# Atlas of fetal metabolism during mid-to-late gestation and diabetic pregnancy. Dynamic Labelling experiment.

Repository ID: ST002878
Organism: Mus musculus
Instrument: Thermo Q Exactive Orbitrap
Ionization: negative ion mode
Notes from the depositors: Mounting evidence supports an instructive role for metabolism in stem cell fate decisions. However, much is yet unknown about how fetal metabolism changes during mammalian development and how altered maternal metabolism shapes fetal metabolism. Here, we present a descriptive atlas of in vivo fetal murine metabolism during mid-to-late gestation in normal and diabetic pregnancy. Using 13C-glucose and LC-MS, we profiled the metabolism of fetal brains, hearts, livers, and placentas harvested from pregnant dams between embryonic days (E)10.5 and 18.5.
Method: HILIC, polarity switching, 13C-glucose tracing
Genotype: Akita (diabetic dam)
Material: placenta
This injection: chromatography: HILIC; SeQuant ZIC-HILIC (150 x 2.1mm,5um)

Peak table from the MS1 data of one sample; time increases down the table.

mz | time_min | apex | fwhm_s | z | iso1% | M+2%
335.8999 | 14.88 | 7.8e3 | 127 | - | - | -
275.9341 | 14.88 | 7.5e3 | 57 | - | - | -
140.9847 | 14.88 | 7.4e3 | 84 | - | - | -
322.8837 | 14.94 | 7.6e3 | 44 | - | - | -
507.9604 | 14.94 | 6.8e3 | 47 | - | - | -
242.1748 | 14.94 | 6.5e3 | 33 | - | - | -
281.9014 | 15.00 | 8.7e3 | 117 | - | - | -
200.1722 | 15.00 | 7.0e3 | 23 | - | - | -
498.8289 | 15.05 | 8.5e3 | 93 | - | - | -
227.1639 | 15.05 | 8.0e3 | 30 | - | - | -
386.8456 | 15.05 | 7.6e3 | 37 | - | - | -
339.1982 | 15.11 | 2.8e4 | 793 | - | - | -
358.8473 | 15.11 | 7.7e3 | 54 | - | - | -
260.8785 | 15.11 | 7.4e3 | 44 | - | - | -
268.9232 | 15.17 | 4.4e4 | 213 | - | - | -
296.9065 | 15.17 | 8.6e3 | 70 | - | - | -
141.0290 | 15.17 | 7.2e3 | 20 | - | - | -
178.0527 | 15.17 | 6.9e3 | 30 | - | - | -
476.8169 | 15.22 | 2.8e4 | 460 | - | - | -
542.7894 | 15.22 | 1.4e4 | 316 | - | - | -
293.8975 | 15.22 | 9.8e3 | 123 | - | - | -
290.8871 | 15.27 | 9.6e3 | 177 | - | - | -
340.8665 | 15.27 | 8.1e3 | 63 | - | - | -
149.0591 | 15.27 | 7.0e3 | 17 | - | - | -
206.9099 | 15.27 | 6.6e3 | 27 | - | - | -
478.8071 | 15.33 | 7.8e3 | 30 | - | - | -
442.8306 | 15.39 | 1.3e4 | 237 | - | - | -
166.0602 | 15.50 | 2.4e4 | 60 | - | - | -
343.8691 | 15.50 | 1.1e4 | 100 | - | - | -
116.0782 | 15.50 | 9.1e3 | 305 | - | - | -
250.0354 | 15.50 | 8.8e3 | 110 | - | - | -
310.8841 | 15.50 | 8.2e3 | 27 | - | - | -
277.1830 | 15.56 | 1.3e4 | 782 | - | - | -
438.8634 | 15.66 | 7.1e3 | 80 | - | - | -
139.9365 | 15.77 | 8.8e3 | 83 | - | - | -
246.0560 | 15.77 | 8.5e3 | 53 | - | - | -
235.1802 | 15.77 | 7.8e3 | 60 | - | - | -
153.0904 | 15.77 | 6.6e3 | 37 | - | - | -
208.9331 | 15.83 | 4.3e4 | 73 | - | - | -
433.9472 | 15.83 | 7.8e3 | 130 | - | - | -
180.9246 | 15.83 | 6.9e3 | 27 | - | - | -
162.9587 | 15.89 | 1.8e5 | 14 | - | - | -
432.8539 | 15.94 | 9.4e3 | 70 | - | - | -
418.8579 | 15.94 | 7.2e3 | 14 | - | - | -
286.9107 | 16.00 | 2.1e4 | 67 | - | - | -
134.8930 | 16.00 | 9.4e3 | 53 | - | - | -
200.1723 | 16.00 | 7.7e3 | 70 | - | - | -
210.9302 | 16.05 | 1.9e4 | 70 | - | - | -
288.9077 | 16.05 | 1.1e4 | 57 | - | - | -
116.0701 | 16.05 | 8.1e3 | 120 | - | - | -
203.0919 | 16.05 | 7.3e3 | 27 | - | - | -
149.0591 | 16.05 | 7.2e3 | 33 | - | - | -
343.8692 | 16.11 | 8.4e3 | 23 | - | - | -
293.8898 | 16.17 | 8.8e3 | 30 | - | - | -
518.8159 | 16.22 | 1.3e4 | 374 | - | - | -
166.0469 | 16.22 | 1.3e4 | 262 | - | - | -
216.0875 | 16.22 | 9.3e3 | 157 | - | - | -
183.1011 | 16.22 | 9.0e3 | 50 | - | - | -
166.0601 | 16.28 | 2.8e4 | 57 | - | - | -
305.2141 | 16.28 | 9.4e3 | 130 | - | - | -
153.0289 | 16.28 | 6.9e3 | 40 | - | - | -
242.1749 | 16.28 | 6.4e3 | 37 | - | - | -
122.0343 | 16.33 | 3.9e4 | 114 | - | - | -
452.7987 | 16.33 | 1.3e4 | 479 | - | - | -
177.0905 | 16.33 | 1.1e4 | 169 | - | - | -
250.0355 | 16.33 | 8.2e3 | 47 | - | - | -
386.1803 | 16.33 | 7.9e3 | 110 | - | - | -
226.1073 | 16.33 | 7.6e3 | 43 | - | - | -
87.0548 | 16.33 | 7.2e3 | 37 | - | - | -
286.0120 | 16.39 | 8.7e3 | 60 | - | - | -
437.8248 | 16.44 | 1.7e4 | 459 | - | - | -
172.9910 | 16.44 | 7.9e3 | 43 | - | - | -
109.0279 | 16.44 | 7.6e3 | 76 | - | - | -
279.9054 | 16.50 | 1.4e4 | 503 | - | - | -
125.0592 | 16.50 | 8.4e3 | 123 | - | - | -
418.8578 | 16.50 | 7.9e3 | 63 | - | - | -
326.1862 | 16.55 | 2.1e4 | 810 | - | - | -
297.2421 | 16.55 | 8.9e3 | 40 | - | - | -
396.8327 | 16.61 | 9.4e3 | 37 | - | - | -
136.0388 | 16.61 | 7.9e3 | 37 | - | - | -
436.8248 | 16.67 | 5.9e4 | 506 | - | - | -
264.1594 | 16.67 | 7.3e3 | 20 | - | - | -
312.9021 | 16.72 | 1.3e4 | 374 | - | - | -
274.8793 | 16.72 | 1.1e4 | 231 | - | - | -
414.8559 | 16.72 | 9.2e3 | 44 | - | - | -
166.0601 | 16.78 | 2.6e4 | 23 | - | - | -
415.8430 | 16.78 | 1.8e4 | 486 | - | - | -
350.8589 | 16.78 | 1.5e4 | 335 | - | - | -
454.8356 | 16.83 | 1.4e4 | 512 | - | - | -
203.0558 | 16.83 | 1.1e4 | 23 | - | - | -
343.0618 | 16.83 | 9.5e3 | 27 | - | - | -
540.7982 | 16.83 | 9.0e3 | 133 | - | - | -
269.2111 | 16.89 | 1.1e4 | 97 | - | - | -
438.8230 | 16.89 | 1.0e4 | 23 | - | - | -
149.0591 | 16.89 | 6.9e3 | 23 | - | - | -
122.0343 | 16.94 | 4.5e4 | 44 | - | - | -
166.0600 | 16.94 | 2.8e4 | 14 | - | - | -
520.8068 | 16.94 | 2.0e4 | 460 | - | - | -
536.7818 | 16.94 | 1.1e4 | 246 | - | - | -
221.1169 | 16.94 | 1.1e4 | 106 | - | - | -
569.9346 | 16.94 | 1.0e4 | 279 | - | - | -
192.0216 | 16.94 | 8.9e3 | 60 | - | - | -
228.0875 | 16.94 | 8.0e3 | 60 | - | - | -
184.0606 | 16.94 | 7.6e3 | 40 | - | - | -
150.0003 | 17.00 | 1.1e4 | 444 | - | - | -
156.9501 | 17.00 | 1.1e4 | 83 | - | - | -
492.7910 | 17.00 | 1.1e4 | 206 | - | - | -
334.8838 | 17.05 | 9.1e3 | 60 | - | - | -
296.9066 | 17.05 | 8.4e3 | 70 | - | - | -
478.8068 | 17.11 | 8.6e3 | 53 | - | - | -
237.8698 | 17.17 | 1.1e4 | 189 | - | - | -
162.8918 | 17.17 | 1.0e4 | 47 | - | - | -
248.0786 | 17.17 | 9.3e3 | 47 | - | - | -
96.9911 | 17.17 | 8.6e3 | 37 | - | - | -
240.8694 | 17.22 | 1.6e4 | 232 | - | - | -
152.0007 | 17.22 | 9.4e3 | 43 | - | - | -
183.1011 | 17.22 | 7.6e3 | 33 | - | - | -
158.9071 | 17.22 | 7.3e3 | 23 | - | - | -
321.8937 | 17.22 | 6.8e3 | 13 | - | - | -
482.8225 | 17.28 | 1.6e4 | 457 | - | - | -
238.8687 | 17.28 | 1.3e4 | 242 | - | - | -
358.8463 | 17.28 | 1.2e4 | 119 | - | - | -
377.8579 | 17.33 | 1.8e4 | 512 | - | - | -
234.8708 | 17.33 | 1.2e4 | 113 | - | - | -
343.8692 | 17.33 | 8.4e3 | 36 | - | - | -
385.8591 | 17.39 | 1.1e4 | 279 | - | - | -
166.0601 | 17.44 | 3.3e4 | 26 | - | - | -
337.8657 | 17.44 | 2.2e4 | 506 | - | - | -
123.9004 | 17.50 | 9.3e3 | 66 | - | - | -
122.0342 | 17.55 | 5.4e4 | 36 | - | - | -
458.8056 | 17.55 | 1.1e4 | 146 | - | - | -
166.0600 | 17.61 | 3.0e4 | 16 | - | - | -
398.8388 | 17.66 | 1.1e4 | 165 | - | - | -
282.9097 | 17.66 | 8.9e3 | 33 | - | - | -
118.9404 | 17.66 | 7.3e3 | 36 | - | - | -
574.7812 | 17.72 | 8.5e3 | 20 | - | - | -
240.9484 | 17.72 | 8.3e3 | 30 | - | - | -
297.2420 | 17.72 | 7.4e3 | 60 | - | - | -
310.9006 | 17.72 | 7.2e3 | 13 | - | - | -
336.8663 | 17.77 | 1.1e5 | 512 | - | - | -
397.8359 | 17.77 | 1.2e4 | 176 | - | - | -
469.9756 | 17.77 | 8.9e3 | 46 | - | - | -
416.8400 | 17.77 | 8.3e3 | 43 | - | - | -
97.0279 | 17.77 | 7.9e3 | 26 | - | - | -
378.8557 | 17.83 | 9.8e3 | 156 | - | - | -
96.0552 | 17.83 | 7.6e3 | 73 | - | - | -
288.9076 | 17.83 | 7.3e3 | 43 | - | - | -
262.1437 | 17.88 | 9.3e3 | 113 | - | - | -
221.0805 | 17.88 | 7.6e3 | 26 | - | - | -
210.9301 | 17.94 | 1.7e4 | 79 | - | - | -
116.0782 | 17.94 | 8.5e3 | 116 | - | - | -
208.0963 | 17.94 | 7.5e3 | 23 | - | - | -
208.9331 | 17.99 | 4.0e4 | 82 | - | - | -
338.8627 | 17.99 | 1.4e4 | 416 | - | - | -
297.9157 | 17.99 | 8.9e3 | 46 | - | - | -
134.8930 | 18.04 | 1.0e4 | 66 | - | - | -
356.8645 | 18.04 | 9.8e3 | 243 | - | - | -
71.0123 | 18.10 | 9.1e3 | 36 | - | - | -
168.0399 | 18.10 | 8.4e3 | 13 | - | - | -
286.9107 | 18.15 | 1.6e4 | 79 | - | - | -
442.8302 | 18.15 | 1.1e4 | 43 | - | - | -
169.1218 | 18.15 | 8.2e3 | 53 | - | - | -
347.8570 | 18.21 | 9.0e3 | 76 | - | - | -
514.8142 | 18.21 | 7.0e3 | 36 | - | - | -
153.0653 | 18.26 | 5.0e4 | 33 | - | - | -
94.9823 | 18.26 | 2.0e4 | 86 | - | - | -
458.8052 | 18.26 | 1.1e4 | 36 | - | - | -
269.2109 | 18.26 | 9.1e3 | 49 | - | - | -
119.0598 | 18.26 | 7.9e3 | 39 | - | - | -
438.8232 | 18.26 | 7.8e3 | 26 | - | - | -
416.8301 | 18.32 | 1.3e4 | 218 | - | - | -
198.9481 | 18.32 | 8.2e3 | 23 | - | - | -
356.8737 | 18.37 | 8.8e3 | 33 | - | - | -
161.0816 | 18.37 | 8.0e3 | 26 | - | - | -
101.0341 | 18.37 | 7.8e3 | 69 | - | - | -
354.8767 | 18.43 | 9.2e4 | 512 | - | - | -
256.9145 | 18.43 | 2.0e4 | 493 | - | - | -
90.0262 | 18.43 | 8.0e3 | 62 | - | - | -
155.1061 | 18.48 | 1.3e4 | 125 | - | - | -
183.1011 | 18.48 | 9.8e3 | 72 | - | - | -
456.8253 | 18.48 | 8.3e3 | 23 | - | - | -
305.2142 | 18.48 | 7.8e3 | 36 | - | - | -
370.8502 | 18.54 | 1.8e4 | 462 | - | - | -
352.8400 | 18.54 | 1.7e4 | 429 | - | - | -
292.8736 | 18.54 | 1.0e4 | 46 | - | - | -
310.8842 | 18.54 | 1.0e4 | 23 | - | - | -
224.0815 | 18.54 | 9.4e3 | 43 | - | - | -
312.1707 | 18.59 | 2.1e4 | 761 | - | - | -
182.9870 | 18.59 | 1.1e4 | 79 | - | - | -
252.9507 | 18.59 | 8.6e3 | 43 | - | - | -
358.8906 | 18.65 | 1.1e4 | 181 | - | - | -
191.0922 | 18.65 | 8.6e3 | 46 | - | - | -
94.9945 | 18.70 | 1.2e4 | 56 | - | - | -
193.0249 | 18.70 | 9.5e3 | 82 | - | - | -
393.8609 | 18.76 | 2.0e4 | 436 | - | - | -
397.8359 | 18.76 | 1.3e4 | 56 | - | - | -
394.8581 | 18.76 | 1.2e4 | 370 | - | - | -
124.9898 | 18.76 | 1.1e4 | 138 | - | - | -
135.0659 | 18.76 | 9.7e3 | 26 | - | - | -
156.9624 | 18.76 | 8.3e3 | 26 | - | - | -
